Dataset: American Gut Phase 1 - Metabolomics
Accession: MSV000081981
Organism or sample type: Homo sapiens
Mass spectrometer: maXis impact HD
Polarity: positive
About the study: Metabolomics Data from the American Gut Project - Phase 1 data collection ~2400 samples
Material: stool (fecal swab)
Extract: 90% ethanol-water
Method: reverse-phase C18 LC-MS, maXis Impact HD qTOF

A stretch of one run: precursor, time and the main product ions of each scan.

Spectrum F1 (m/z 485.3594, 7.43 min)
strong (>30%): 485.359
medium (5-30%): 133.086 135.116 227.209 323.144 336.323 464.295 482.868
weak (<5%): 151.147 420.679

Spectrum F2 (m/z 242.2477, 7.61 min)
strong (>30%): 242.251
medium (5-30%): 85.101
weak (<5%): 83.085 113.134 180.997

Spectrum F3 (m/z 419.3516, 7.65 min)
strong (>30%): 137.058 177.091 191.110
medium (5-30%): 121.101 161.057 163.078 164.077 400.330 401.339 419.345

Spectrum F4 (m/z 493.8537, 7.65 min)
strong (>30%): 83.086 89.060 133.086 177.112 188.103 325.290 329.192 344.253 373.724 485.344

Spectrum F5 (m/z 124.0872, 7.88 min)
strong (>30%): 124.087
weak (<5%): 107.072

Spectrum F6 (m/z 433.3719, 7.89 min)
strong (>30%): 151.075
medium (5-30%): 98.984 123.079 150.067 152.079 191.109 205.122 325.321 414.350
weak (<5%): 431.402

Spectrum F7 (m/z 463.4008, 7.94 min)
strong (>30%): 89.058 111.118 133.089 177.111 267.273 299.061 312.236 405.295 443.363 445.355

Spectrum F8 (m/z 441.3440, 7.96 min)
strong (>30%): 87.046 119.085 147.114 244.176 255.205 264.273 293.223 353.355 383.317 414.982

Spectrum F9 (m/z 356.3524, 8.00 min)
strong (>30%): 356.356
medium (5-30%): 75.030 83.088 88.079 131.086 273.149 331.303 331.912 339.318 354.318

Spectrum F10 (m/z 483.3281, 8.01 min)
strong (>30%): 483.330
medium (5-30%): 178.077 481.351
weak (<5%): 97.101 109.104 124.081 179.076 345.312 469.672 481.561

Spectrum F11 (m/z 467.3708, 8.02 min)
strong (>30%): 467.370
medium (5-30%): 95.085 242.158 289.291 405.296 464.387 465.315 465.379
weak (<5%): 181.155 345.154

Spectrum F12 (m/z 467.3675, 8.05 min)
strong (>30%): 464.392 465.320 465.396 467.372
medium (5-30%): 81.071 289.288 296.197 380.304 381.309 464.530
